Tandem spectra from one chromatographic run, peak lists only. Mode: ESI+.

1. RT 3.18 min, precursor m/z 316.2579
msms <- data.frame(mz = c(311.8618, 299.8962, 298.0750, 297.2708, 296.1470, 293.0588, 292.7717, 285.9593, 279.2195, 268.8966, 261.0230, 255.0244, 242.1467, 212.2007, 211.0842, 208.1156, 201.1466, 199.1291, 180.9353, 175.0842, 156.1089, 102.1107),
  intensity = c(10, 9, 10, 24, 38, 13, 13, 10, 13, 16, 15, 20, 13, 38, 13, 12, 11, 12, 12, 12, 9, 100))

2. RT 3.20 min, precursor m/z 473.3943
msms <- data.frame(mz = c(471.8713, 457.2414, 456.0531, 455.1394, 454.1310, 453.8347, 444.9071, 441.9160, 432.8976, 416.0496, 394.0300, 393.0685, 382.0676, 370.8056, 367.1437, 362.0619, 349.0338, 324.1412, 310.0397, 280.0613, 236.1309, 228.1313),
  intensity = c(16, 45, 25, 100, 17, 30, 38, 18, 16, 24, 20, 18, 44, 15, 21, 30, 24, 26, 16, 20, 22, 19))

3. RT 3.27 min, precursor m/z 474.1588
msms <- data.frame(mz = c(472.5561, 471.4307, 457.0309, 456.1226, 455.0130, 454.4356, 454.0702, 452.0925, 450.1156, 440.9105, 439.8681, 436.8800, 436.3046, 430.3805, 428.2125, 427.0412, 414.0259, 406.7721, 393.2416, 390.2158, 343.0024, 338.1816),
  intensity = c(30, 82, 67, 69, 100, 27, 49, 45, 26, 42, 30, 30, 53, 48, 26, 35, 43, 30, 31, 44, 27, 28))

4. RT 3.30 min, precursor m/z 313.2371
msms <- data.frame(mz = c(297.1773, 295.9936, 295.2002, 294.3102, 294.0236, 293.2744, 293.0406, 280.7164, 270.9237, 268.9899, 267.1540, 259.1159, 257.1564, 253.1422, 228.2302, 227.9396, 227.0852, 220.0528, 217.1156, 215.1066, 173.2093, 135.0449),
  intensity = c(88, 47, 96, 32, 88, 42, 43, 39, 34, 56, 100, 51, 53, 73, 34, 37, 86, 47, 34, 34, 29, 40))

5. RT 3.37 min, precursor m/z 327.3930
msms <- data.frame(mz = c(309.0778, 283.1283, 239.0874, 221.0809, 178.0489, 177.0826, 134.0308, 133.0761, 131.0583),
  intensity = c(3, 19, 15, 12, 5, 42, 5, 100, 3))

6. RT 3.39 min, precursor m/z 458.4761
msms <- data.frame(mz = c(442.1012, 440.0552, 427.0674, 396.2255, 352.1968, 327.2394, 309.2215, 308.1646, 265.1190, 264.1202, 221.1279, 220.1129, 176.0691, 158.1018, 132.1057),
  intensity = c(4, 4, 3, 43, 10, 5, 11, 94, 11, 100, 8, 81, 9, 4, 9))

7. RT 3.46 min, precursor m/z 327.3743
msms <- data.frame(mz = c(311.1727, 310.1625, 309.0506, 307.9870, 303.8341, 283.0857, 272.2785, 265.9282, 239.1023, 222.0558, 221.0278, 216.9594, 208.8031, 195.0772, 177.0544, 159.1148, 151.0886, 134.0707, 133.0499, 117.0531, 115.0844),
  intensity = c(4, 3, 4, 8, 4, 31, 4, 6, 39, 6, 14, 3, 7, 4, 45, 5, 4, 8, 100, 4, 3))

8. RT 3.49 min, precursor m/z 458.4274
msms <- data.frame(mz = c(456.7407, 455.9597, 449.4906, 448.1373, 442.1220, 441.2069, 440.2252, 438.9633, 411.0398, 396.2384, 395.1786, 352.2465, 338.1362, 333.9945, 327.0244, 308.1670, 287.9908, 287.0256, 285.1156, 264.1524, 221.1997, 220.0575),
  intensity = c(34, 18, 16, 17, 26, 63, 91, 20, 20, 49, 22, 19, 25, 20, 19, 100, 24, 24, 16, 67, 21, 68))

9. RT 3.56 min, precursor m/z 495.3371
msms <- data.frame(mz = c(478.0734, 477.1548, 471.5473, 459.0976, 451.1445, 448.0400, 433.1460, 415.1528, 407.0790, 389.0203, 375.1687, 363.1509, 346.1028, 345.0103, 319.0228, 301.0573, 274.9991, 256.9749, 221.0632, 212.9508, 177.0826, 168.9346),
  intensity = c(15, 60, 18, 32, 36, 22, 36, 16, 27, 38, 34, 29, 21, 80, 23, 100, 26, 80, 15, 31, 20, 38))

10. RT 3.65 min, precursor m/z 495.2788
msms <- data.frame(mz = c(479.1641, 477.9364, 477.4955, 477.1372, 476.0927, 475.3719, 471.4921, 469.6779, 464.1000, 460.7748, 460.0490, 456.3625, 451.7103, 450.0199, 449.1104, 439.8044, 389.0648, 375.0221, 374.2415, 345.1015, 301.1704, 257.0126),
  intensity = c(91, 88, 63, 100, 75, 50, 72, 43, 62, 52, 49, 77, 43, 45, 67, 57, 66, 46, 43, 43, 64, 74))

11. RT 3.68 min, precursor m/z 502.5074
msms <- data.frame(mz = c(484.2384, 441.2816, 440.2587, 397.2086, 396.2218, 353.1732, 352.1793, 309.2021, 308.1828, 265.1211, 264.1418, 221.1348, 220.1050, 176.0909),
  intensity = c(4, 5, 12, 4, 21, 14, 69, 14, 99, 12, 100, 8, 56, 5))

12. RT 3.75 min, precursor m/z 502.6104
msms <- data.frame(mz = c(498.7648, 492.1306, 486.0682, 485.1679, 484.1353, 483.0055, 478.7149, 457.7696, 456.0218, 440.2149, 439.0917, 426.1867, 357.0533, 353.1921, 352.1619, 350.9467, 309.1658, 308.1050, 288.9503, 264.1243, 221.0937, 220.0056),
  intensity = c(12, 16, 26, 22, 31, 14, 18, 16, 14, 50, 12, 13, 16, 18, 46, 20, 21, 100, 12, 52, 14, 23))

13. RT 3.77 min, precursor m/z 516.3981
msms <- data.frame(mz = c(500.1704, 499.0738, 498.0899, 497.0428, 488.7406, 485.0203, 481.1637, 474.0475, 471.1690, 457.7098, 455.9872, 438.9771, 438.2278, 437.1573, 427.1772, 410.0562, 388.1044, 368.2039, 323.8967, 309.3078, 308.1438, 264.0426),
  intensity = c(48, 100, 19, 14, 14, 17, 17, 23, 21, 14, 24, 16, 18, 51, 19, 19, 14, 27, 14, 31, 54, 22))

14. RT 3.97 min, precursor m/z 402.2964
msms <- data.frame(mz = c(386.3222, 386.0779, 385.1456, 384.0708, 383.1250, 372.1116, 370.8911, 368.0970, 367.2299, 366.9621, 351.9289, 331.9908, 328.3970, 324.0198, 297.0149, 291.0334, 288.9279, 287.0455, 266.1156, 238.9342, 151.0842, 147.1122),
  intensity = c(3, 19, 100, 8, 20, 4, 4, 6, 6, 5, 3, 3, 4, 3, 6, 6, 4, 4, 3, 3, 4, 4))

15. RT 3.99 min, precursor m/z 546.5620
msms <- data.frame(mz = c(529.9512, 529.1013, 528.2878, 527.9900, 527.7113, 499.8963, 488.9748, 485.9594, 485.2310, 484.2307, 458.0221, 396.2931, 396.1084, 374.2447, 371.1511, 352.1963, 337.1808, 309.2002, 308.1378, 264.1474, 257.0518, 220.0681),
  intensity = c(28, 59, 100, 33, 19, 19, 14, 14, 15, 17, 15, 14, 16, 15, 15, 61, 27, 13, 26, 30, 15, 20))

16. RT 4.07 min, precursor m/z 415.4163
msms <- data.frame(mz = c(398.7729, 397.1449, 396.7814, 371.1984, 327.1696, 309.0837, 283.1113, 265.1071, 264.9346, 239.1383, 232.9909, 221.0982, 219.0534, 217.0221, 216.0220, 203.0838, 202.0412, 199.8032, 177.0236, 159.0837, 145.0562, 133.0759),
  intensity = c(10, 29, 8, 34, 38, 12, 12, 11, 9, 7, 10, 37, 10, 12, 56, 8, 53, 11, 81, 15, 15, 100))

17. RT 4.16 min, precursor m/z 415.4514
msms <- data.frame(mz = c(412.4216, 399.0937, 397.2399, 395.9581, 390.8655, 382.1458, 371.2059, 367.9942, 354.9595, 350.9928, 349.9495, 327.1446, 310.0911, 309.1531, 282.1468, 223.8818, 221.1173, 216.0366, 214.0058, 202.0514, 177.0117, 133.0581),
  intensity = c(11, 15, 65, 12, 12, 19, 30, 14, 11, 24, 14, 35, 15, 22, 15, 14, 14, 61, 21, 49, 38, 100))

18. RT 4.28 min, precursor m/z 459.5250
msms <- data.frame(mz = c(443.0869, 441.0135, 416.3348, 416.0547, 415.1808, 384.1172, 378.9285, 375.9926, 371.2125, 327.0347, 315.9282, 284.6968, 283.1396, 274.9594, 239.1320, 221.2114, 221.0498, 220.7758, 178.9040, 177.0480, 175.0822, 133.0607),
  intensity = c(9, 16, 10, 16, 37, 10, 12, 11, 57, 10, 11, 10, 24, 8, 13, 9, 16, 25, 9, 100, 19, 64))

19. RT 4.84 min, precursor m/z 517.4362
msms <- data.frame(mz = c(510.0530, 507.9283, 500.0220, 498.2521, 498.0757, 473.0522, 460.0847, 429.1716, 410.3345, 389.9593, 353.1517, 341.2368, 297.1827, 265.0508, 240.1047, 235.0765, 221.0902, 191.1155, 176.8897, 161.1469, 147.1635, 146.9303),
  intensity = c(24, 35, 44, 31, 57, 75, 26, 100, 29, 35, 72, 40, 43, 77, 29, 30, 81, 50, 42, 28, 35, 30))

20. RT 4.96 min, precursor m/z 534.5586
msms <- data.frame(mz = c(524.5881, 524.1079, 519.4484, 518.2321, 517.2170, 516.1375, 515.1057, 514.8424, 511.0248, 504.1288, 503.4939, 500.0458, 489.1331, 487.3523, 487.1423, 473.1981, 469.6560, 469.1700, 462.9312, 429.1877, 353.0674, 307.9907),
  intensity = c(5, 9, 4, 34, 100, 13, 12, 5, 5, 6, 4, 5, 6, 4, 15, 11, 5, 4, 4, 11, 4, 4))

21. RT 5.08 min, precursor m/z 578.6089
msms <- data.frame(mz = c(568.8206, 562.2697, 562.0697, 561.2169, 559.9808, 558.9637, 545.9111, 544.2208, 540.9276, 532.1610, 531.7152, 531.2157, 525.5171, 521.1066, 520.0341, 518.0757, 517.1808, 441.2028, 429.5274, 352.9186, 313.2010, 309.0425),
  intensity = c(5, 8, 25, 100, 16, 14, 6, 5, 6, 6, 17, 7, 6, 5, 5, 6, 12, 5, 5, 7, 6, 6))

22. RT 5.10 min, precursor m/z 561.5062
msms <- data.frame(mz = c(552.7853, 544.8933, 543.9230, 543.2020, 542.9141, 541.9360, 526.8743, 526.0494, 525.1997, 523.9269, 519.1151, 518.3223, 518.1791, 516.1819, 505.1160, 492.1647, 491.1808, 473.1873, 471.1453, 432.2287, 377.9705, 274.9857),
  intensity = c(5, 39, 80, 6, 38, 100, 5, 5, 4, 7, 5, 6, 18, 4, 5, 14, 51, 21, 4, 3, 3, 5))

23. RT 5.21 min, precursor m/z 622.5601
msms <- data.frame(mz = c(606.3339, 606.1440, 605.2780, 604.0397, 603.5474, 603.1135, 602.8607, 592.0721, 590.2183, 586.0983, 576.0443, 575.3936, 575.1605, 563.0503, 507.1685, 490.5119, 485.2743, 460.2654, 423.1779, 360.1571, 335.0515, 309.0630),
  intensity = c(8, 24, 100, 16, 11, 12, 7, 7, 18, 9, 7, 9, 13, 7, 9, 9, 7, 11, 7, 12, 8, 12))

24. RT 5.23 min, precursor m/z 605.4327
msms <- data.frame(mz = c(595.0690, 592.7732, 589.0504, 587.9854, 587.1696, 586.3306, 585.8849, 570.1912, 569.1902, 563.1825, 562.2416, 560.0712, 549.1807, 544.1197, 536.2580, 535.1997, 518.1381, 517.2083, 494.1825, 407.1136, 382.0852, 309.1422),
  intensity = c(11, 10, 15, 33, 66, 16, 18, 25, 47, 17, 60, 10, 13, 13, 33, 100, 15, 45, 12, 13, 13, 12))

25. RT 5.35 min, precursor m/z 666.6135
msms <- data.frame(mz = c(657.7508, 656.9307, 656.4166, 656.0060, 650.3982, 650.0935, 649.2305, 647.9946, 647.6887, 647.1324, 629.0576, 622.0771, 619.8577, 619.1989, 617.8123, 617.0450, 612.1683, 577.1584, 569.1356, 553.1876, 536.1473, 534.2027),
  intensity = c(22, 25, 17, 16, 26, 16, 100, 27, 17, 49, 17, 16, 37, 16, 18, 19, 18, 18, 15, 17, 21, 16))

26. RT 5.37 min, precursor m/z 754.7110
msms <- data.frame(mz = c(744.8969, 744.3018, 742.1495, 738.3845, 738.1656, 737.2959, 736.2247, 735.2081, 725.3363, 723.7917, 706.8345, 698.3188, 694.6800, 693.3055, 693.0909, 649.2029, 626.9595, 593.3657, 561.2438, 475.2102, 397.1030, 385.1606),
  intensity = c(5, 5, 5, 19, 12, 100, 5, 12, 5, 6, 8, 5, 11, 5, 7, 12, 6, 6, 6, 7, 10, 8))

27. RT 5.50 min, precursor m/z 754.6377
msms <- data.frame(mz = c(737.8239, 737.2273, 736.9419, 736.2820, 735.9684, 735.0053, 724.9533, 718.8845, 717.1351, 709.1545, 707.7644, 707.2938, 706.8982, 701.5864, 694.3104, 692.9296, 692.0505, 691.1362, 653.5441, 633.0792, 630.8349, 544.1158),
  intensity = c(40, 61, 38, 40, 37, 100, 38, 33, 61, 29, 34, 38, 34, 29, 62, 28, 29, 31, 57, 31, 29, 31))

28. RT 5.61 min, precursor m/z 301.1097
msms <- data.frame(mz = c(283.9506, 283.0068, 282.1313, 281.0659, 280.8038, 270.9832, 265.0166, 264.2977, 258.9953, 257.2113, 253.0301, 245.0800, 243.1157, 241.0788, 239.1154, 228.1148, 211.2092, 199.0530, 187.1783, 161.0844, 157.1156, 156.0848),
  intensity = c(19, 100, 26, 19, 5, 9, 4, 4, 6, 5, 4, 4, 9, 5, 5, 8, 5, 5, 6, 4, 5, 4))

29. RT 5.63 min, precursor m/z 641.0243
msms <- data.frame(mz = c(630.0870, 625.1843, 624.2411, 623.1381, 622.2609, 621.1818, 611.1357, 605.0493, 603.9961, 603.1088, 580.2402, 547.1005, 503.2563, 502.1608, 488.1396, 486.1243, 415.1882, 371.1676, 360.1966, 316.1086, 272.1612, 196.0792),
  intensity = c(4, 5, 100, 58, 20, 20, 4, 4, 5, 4, 6, 4, 4, 4, 11, 9, 4, 4, 4, 5, 6, 4))

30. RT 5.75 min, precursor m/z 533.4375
msms <- data.frame(mz = c(517.1870, 516.1509, 515.1620, 514.3195, 461.1169, 420.1352, 419.1343, 402.0229, 401.1218, 292.0372),
  intensity = c(8, 31, 100, 3, 3, 5, 11, 3, 15, 6))

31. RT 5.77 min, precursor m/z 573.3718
msms <- data.frame(mz = c(563.1692, 562.7833, 557.1320, 556.2064, 556.0059, 555.1497, 554.0577, 528.1651, 527.1327, 459.2159, 442.1227, 441.1286, 430.0976, 429.2241, 428.1610, 299.1021, 298.0969),
  intensity = c(5, 4, 4, 6, 7, 11, 10, 4, 3, 8, 6, 38, 5, 18, 100, 11, 66))

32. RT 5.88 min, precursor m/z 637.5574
msms <- data.frame(mz = c(622.2452, 621.2405, 620.2689, 619.8083, 619.2026, 618.1238, 548.0453, 533.2703, 524.2238, 523.2313, 505.2074, 504.1657, 503.2123, 502.2109, 434.2289, 417.1615, 416.1696, 389.1408, 388.0937, 302.0188, 292.0789, 274.0507),
  intensity = c(17, 62, 35, 10, 100, 15, 12, 11, 10, 30, 18, 10, 14, 74, 12, 22, 77, 19, 76, 27, 28, 29))

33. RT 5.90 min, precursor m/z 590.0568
msms <- data.frame(mz = c(572.2477, 571.1977, 562.2094, 554.2587, 553.2152, 547.2095, 546.2589, 543.9785, 520.1394, 519.2209, 509.2106, 502.2066, 501.2117, 465.2926, 421.2346, 377.1698, 333.0994, 332.1576, 289.0783, 265.0923, 245.0528, 201.0219),
  intensity = c(28, 52, 8, 56, 100, 17, 38, 9, 12, 59, 10, 7, 20, 13, 7, 15, 9, 7, 13, 8, 8, 12))

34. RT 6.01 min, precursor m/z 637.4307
msms <- data.frame(mz = c(621.2418, 620.2249, 619.2276, 617.1439, 548.1326, 523.1832, 505.2036, 503.1911, 502.1989, 492.2377, 487.3320, 434.0822, 417.0904, 416.1063, 406.1025, 389.1574, 388.1086, 370.1814, 357.1191, 320.0844, 302.0249, 274.0853),
  intensity = c(28, 25, 71, 6, 5, 19, 21, 23, 97, 7, 5, 9, 18, 100, 8, 7, 46, 10, 5, 12, 18, 20))

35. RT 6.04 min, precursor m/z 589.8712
msms <- data.frame(mz = c(580.6776, 579.9683, 573.1449, 572.0997, 571.0903, 570.1299, 567.7148, 553.2153, 552.1533, 546.1835, 544.1588, 540.0840, 530.1333, 519.2708, 511.0957, 497.8344, 490.0898, 393.1897, 375.1018, 362.9933, 358.1263, 328.7736),
  intensity = c(36, 23, 62, 94, 100, 73, 22, 86, 28, 23, 26, 20, 27, 26, 26, 27, 20, 26, 24, 32, 21, 28))

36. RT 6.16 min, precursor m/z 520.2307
msms <- data.frame(mz = c(510.7250, 503.1755, 502.1742, 407.1000, 406.1357, 405.4618, 389.1222, 388.1559, 375.1023, 349.1243, 331.1269, 293.0603, 292.0722, 275.0892, 274.0948),
  intensity = c(3, 17, 76, 13, 100, 8, 14, 68, 3, 3, 6, 10, 51, 4, 18))

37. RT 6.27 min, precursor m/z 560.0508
msms <- data.frame(mz = c(542.2646, 541.2219, 523.2155, 446.1631, 430.1277, 429.1133, 428.1510, 417.2655, 416.1389, 415.1785, 301.0370, 299.0667, 298.0799, 296.0983, 291.0940, 286.1008, 285.0995, 283.0455),
  intensity = c(4, 9, 13, 9, 4, 19, 88, 3, 17, 100, 6, 3, 25, 4, 9, 12, 71, 8))

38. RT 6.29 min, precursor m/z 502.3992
msms <- data.frame(mz = c(484.2074, 483.1448, 416.0366, 388.1292, 371.1288, 370.1379, 357.1185, 352.1260, 303.1033, 302.0521, 289.0544, 274.0778, 238.0742, 225.0909),
  intensity = c(3, 3, 8, 15, 19, 100, 17, 5, 6, 30, 4, 4, 4, 11))

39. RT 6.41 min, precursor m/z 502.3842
msms <- data.frame(mz = c(494.2512, 493.6567, 486.1707, 485.1823, 484.1712, 483.2427, 474.1761, 466.1957, 456.0837, 416.1255, 389.0982, 388.1305, 383.0280, 382.0655, 373.1733, 371.1044, 370.1075, 357.1282, 339.1364, 302.0760, 261.0557, 243.0989),
  intensity = c(12, 10, 11, 33, 25, 39, 9, 13, 9, 19, 9, 18, 11, 13, 9, 13, 100, 38, 9, 17, 15, 10))

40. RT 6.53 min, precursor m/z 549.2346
msms <- data.frame(mz = c(533.1993, 532.2595, 531.9952, 531.0881, 530.1998, 529.2047, 521.2417, 519.0087, 517.0591, 512.1821, 505.0583, 491.1347, 488.9529, 488.0747, 487.0465, 459.0724, 445.0033, 441.1527, 415.1189, 386.2063, 251.0140, 223.0751),
  intensity = c(100, 12, 13, 48, 48, 16, 11, 13, 42, 12, 11, 16, 11, 15, 11, 16, 15, 10, 12, 10, 13, 16))

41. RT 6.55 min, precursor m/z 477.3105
msms <- data.frame(mz = c(461.0959, 460.2335, 459.2995, 458.8425, 458.3836, 458.1861, 441.1804, 440.2578, 435.9735, 435.0358, 423.2968, 406.1474, 353.0855, 343.1684, 325.1523, 321.1671, 295.2078, 287.0815, 285.1087, 269.1344, 267.1454, 209.0618),
  intensity = c(20, 88, 100, 25, 20, 65, 63, 57, 93, 20, 25, 36, 21, 40, 19, 27, 18, 40, 64, 35, 21, 18))

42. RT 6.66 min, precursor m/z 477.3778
msms <- data.frame(mz = c(468.5641, 467.1775, 461.3386, 460.2193, 459.2237, 458.2511, 452.7124, 450.0622, 442.1151, 441.2414, 440.1725, 423.1878, 422.1717, 413.1815, 407.1149, 406.1703, 389.1804, 343.1220, 307.1158, 297.2260, 287.1515, 269.1526),
  intensity = c(11, 12, 10, 41, 100, 52, 12, 11, 11, 50, 29, 14, 18, 15, 11, 15, 33, 16, 11, 12, 13, 14))

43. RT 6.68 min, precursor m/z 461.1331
msms <- data.frame(mz = c(445.1930, 444.2287, 443.2531, 442.2560, 441.2303, 426.2357, 425.2014, 424.2541, 423.1826, 407.2694, 391.2367, 389.2258, 374.0927, 371.1724, 313.1480, 297.0922, 287.1513, 286.1753, 285.1328, 271.0822, 269.1218, 267.1572),
  intensity = c(19, 20, 58, 38, 100, 9, 21, 13, 29, 17, 11, 13, 15, 23, 12, 10, 23, 9, 49, 15, 36, 23))

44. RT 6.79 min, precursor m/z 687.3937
msms <- data.frame(mz = c(573.1727, 557.2325, 556.1925, 555.1776, 543.1627, 542.2124, 428.1784, 413.1356, 412.1781, 411.1200, 410.1632, 397.1755, 357.0941, 354.1721, 280.0532, 267.0474),
  intensity = c(5, 7, 18, 69, 21, 72, 4, 20, 100, 4, 14, 6, 7, 4, 5, 4))

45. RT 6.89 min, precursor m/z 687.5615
msms <- data.frame(mz = c(573.1890, 556.1712, 555.1783, 544.1847, 543.2371, 542.2041, 428.1270, 426.1384, 425.1749, 414.1254, 413.1555, 412.1662, 410.1118, 397.1638, 280.0863, 267.0756),
  intensity = c(6, 22, 100, 3, 18, 77, 7, 9, 44, 3, 13, 87, 13, 5, 11, 6))

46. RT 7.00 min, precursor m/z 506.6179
msms <- data.frame(mz = c(489.1779, 488.1770, 448.0626, 444.1916, 436.0746, 434.1918, 433.1380, 426.2065, 425.1176, 408.0621, 407.1722, 406.0694, 391.0396, 301.0721, 299.0340, 280.1169, 279.9626, 236.0688, 199.0399, 197.9875, 179.9952, 169.9361),
  intensity = c(30, 34, 12, 10, 10, 11, 43, 11, 28, 9, 75, 18, 14, 10, 41, 10, 33, 100, 23, 13, 24, 11))

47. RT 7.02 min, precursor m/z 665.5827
msms <- data.frame(mz = c(648.2064, 647.2403, 646.3619, 534.1770, 533.1990, 516.1921, 515.1791, 502.1884, 402.1118),
  intensity = c(21, 100, 6, 8, 28, 15, 54, 6, 4))

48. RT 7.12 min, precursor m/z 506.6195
msms <- data.frame(mz = c(490.0887, 489.0901, 488.2341, 487.0849, 476.1023, 475.0804, 474.1673, 464.0675, 463.0860, 462.2785, 461.0764, 457.1538, 450.0723, 433.1520, 407.1591, 406.1753, 405.1690, 391.1950, 298.9973, 280.0669, 236.0195, 179.9616),
  intensity = c(32, 100, 23, 7, 15, 45, 6, 8, 18, 7, 5, 5, 5, 7, 19, 6, 6, 8, 7, 11, 19, 5))

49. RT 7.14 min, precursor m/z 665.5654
msms <- data.frame(mz = c(648.1729, 647.2312, 534.1201, 533.1768, 516.1824, 515.1942, 503.2064, 502.1839, 419.2137, 402.1636, 401.1839),
  intensity = c(19, 100, 10, 45, 36, 94, 3, 8, 5, 5, 8))

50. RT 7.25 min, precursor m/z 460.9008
msms <- data.frame(mz = c(444.2241, 443.2388, 442.2249, 441.2143, 425.2686, 423.2923, 408.2605, 373.1410, 337.1424, 331.2065, 327.1529, 315.2309, 313.1807, 309.1188, 287.1407, 285.1602, 271.1274, 269.1823, 267.0943, 253.2137, 175.0992, 157.1290),
  intensity = c(46, 100, 25, 46, 52, 49, 22, 28, 36, 28, 44, 29, 35, 52, 65, 49, 22, 95, 40, 21, 30, 47))

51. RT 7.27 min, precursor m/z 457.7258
msms <- data.frame(mz = c(441.2265, 440.1368, 439.1848, 438.2077, 423.2408, 421.1599, 385.0480, 371.0432, 357.1464, 335.2294, 329.0662, 325.1181, 311.1549, 301.1069, 285.1509, 283.1755, 281.0414, 269.1516, 267.1243, 251.1329, 211.1465, 199.1616),
  intensity = c(43, 43, 79, 59, 25, 39, 18, 24, 20, 24, 17, 19, 21, 24, 100, 41, 18, 26, 21, 18, 44, 17))

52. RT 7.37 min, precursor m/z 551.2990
msms <- data.frame(mz = c(534.1025, 533.1061, 520.0808, 519.1069, 516.1185, 515.1113, 502.0836, 501.0632, 486.0865, 483.0729, 475.1033, 474.1117, 473.0552, 469.0699, 460.0776, 459.0540, 446.0766, 445.1114, 443.1107, 441.1198, 432.0893, 431.0844),
  intensity = c(16, 49, 28, 100, 8, 13, 25, 82, 8, 11, 19, 8, 27, 24, 13, 56, 10, 26, 10, 15, 17, 73))

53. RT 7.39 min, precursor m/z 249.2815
msms <- data.frame(mz = c(229.9905, 229.1470, 219.2731, 219.0170, 204.1143, 158.0530, 149.1142),
  intensity = c(100, 52, 56, 8, 24, 27, 13))

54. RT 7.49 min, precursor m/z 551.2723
msms <- data.frame(mz = c(535.0976, 534.1288, 533.1404, 532.1760, 520.1188, 519.0773, 515.0849, 502.1364, 501.0569, 483.0906, 476.1586, 475.0782, 473.0789, 459.0604, 445.1096, 441.0816, 432.1109, 431.0958),
  intensity = c(4, 15, 51, 100, 8, 21, 4, 5, 23, 3, 4, 4, 5, 9, 7, 4, 7, 16))

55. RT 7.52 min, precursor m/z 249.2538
msms <- data.frame(mz = c(231.1466, 229.0286, 220.1154, 219.1023, 216.1785, 202.8556, 187.0843, 184.0215, 175.0533, 165.1465, 163.0212, 149.1415, 147.1783, 145.0513, 125.1682),
  intensity = c(37, 44, 40, 100, 46, 24, 58, 35, 33, 44, 16, 85, 19, 40, 21))

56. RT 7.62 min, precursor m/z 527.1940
msms <- data.frame(mz = c(511.2912, 510.1796, 509.2361, 508.0630, 507.2666, 434.3885, 342.1683, 338.2194, 276.0999, 275.1262),
  intensity = c(5, 12, 19, 3, 3, 6, 13, 14, 12, 100))

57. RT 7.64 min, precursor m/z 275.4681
msms <- data.frame(mz = c(259.2870, 258.1693, 257.0967, 256.1072, 247.2100, 244.9907, 241.1180, 239.1409, 231.1810, 229.1534, 215.0940, 201.0784, 189.0531, 175.0843, 173.1453, 171.1974, 165.0812, 162.1154, 161.1750, 147.1159, 133.0584, 131.0146),
  intensity = c(71, 40, 100, 69, 33, 30, 52, 43, 36, 93, 35, 31, 37, 23, 56, 22, 21, 24, 23, 23, 35, 51))

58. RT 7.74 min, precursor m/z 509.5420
msms <- data.frame(mz = c(493.3336, 492.2893, 483.1983, 482.1888, 481.1961, 465.1792, 464.2119, 412.1608, 411.1454, 410.7563, 410.1498, 409.8105, 365.1238, 363.1027, 362.1329, 347.1219, 346.1647, 317.1161, 311.1823, 301.1514, 247.0827, 219.1575),
  intensity = c(7, 13, 4, 27, 100, 6, 17, 4, 28, 6, 97, 10, 9, 4, 14, 7, 23, 5, 4, 5, 6, 6))

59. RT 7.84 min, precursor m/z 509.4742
msms <- data.frame(mz = c(493.3332, 492.2616, 491.1158, 490.1597, 482.2269, 481.2308, 465.2206, 464.2002, 438.1315, 424.1511, 411.1136, 410.1485, 409.8697, 365.1714, 364.1835, 362.1448, 347.1510, 346.1580, 338.1766, 311.0546, 301.0981, 283.0339),
  intensity = c(5, 19, 11, 9, 39, 100, 7, 18, 6, 5, 19, 66, 16, 7, 5, 14, 8, 30, 5, 6, 6, 6))

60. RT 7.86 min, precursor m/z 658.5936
msms <- data.frame(mz = c(642.2838, 641.0893, 640.1731, 639.2916, 624.9597, 537.0721, 536.0314, 535.0552, 517.0290, 507.0855, 505.0520, 503.0653, 479.3089, 478.3417, 475.0193, 461.1026, 448.4840, 382.3037, 376.2213, 348.0986, 338.1302, 334.2548),
  intensity = c(17, 23, 30, 45, 20, 21, 25, 100, 27, 24, 37, 67, 18, 18, 20, 17, 16, 16, 16, 18, 22, 31))

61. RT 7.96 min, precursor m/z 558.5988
msms <- data.frame(mz = c(541.1704, 540.1508, 522.1987, 502.1025, 501.1489, 500.1927, 499.1816, 488.1029, 484.0797, 433.1311, 432.1096, 310.0945, 309.0340, 308.0571, 307.0892, 306.0792, 288.0603, 264.0311, 263.0664, 262.0510, 252.0508, 218.9540),
  intensity = c(10, 22, 3, 4, 12, 9, 10, 10, 3, 8, 5, 5, 16, 100, 32, 23, 7, 3, 3, 14, 4, 4))

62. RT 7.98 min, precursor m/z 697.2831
msms <- data.frame(mz = c(680.2544, 679.2394, 678.2747, 677.2618, 670.1322, 669.0853, 651.1898, 577.0259, 576.0752, 575.0664, 548.0637, 547.0561, 501.0834, 500.0739, 499.0937, 459.0927, 457.9925, 447.1500, 445.1770, 443.1362, 401.1909, 399.2023),
  intensity = c(7, 14, 10, 21, 6, 18, 6, 4, 28, 100, 4, 8, 4, 21, 57, 5, 4, 3, 5, 11, 4, 7))

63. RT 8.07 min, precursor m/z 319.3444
msms <- data.frame(mz = c(302.0970, 301.1000, 284.0889, 283.0947, 267.0298, 265.0712, 257.1094, 255.0804, 249.0105, 232.0058, 231.0325, 217.0130, 205.0366, 187.0518),
  intensity = c(16, 100, 18, 91, 15, 7, 6, 3, 13, 6, 29, 8, 5, 5))

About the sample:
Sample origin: Fungi
Acquired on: amaZon X
Preparation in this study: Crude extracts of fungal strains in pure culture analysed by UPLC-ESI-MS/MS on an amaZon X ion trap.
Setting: root endosphere isolate
Method: UPLC-ESI-MS/MS, amaZon X
Material: crude extract of pure fungal culture
Dataset: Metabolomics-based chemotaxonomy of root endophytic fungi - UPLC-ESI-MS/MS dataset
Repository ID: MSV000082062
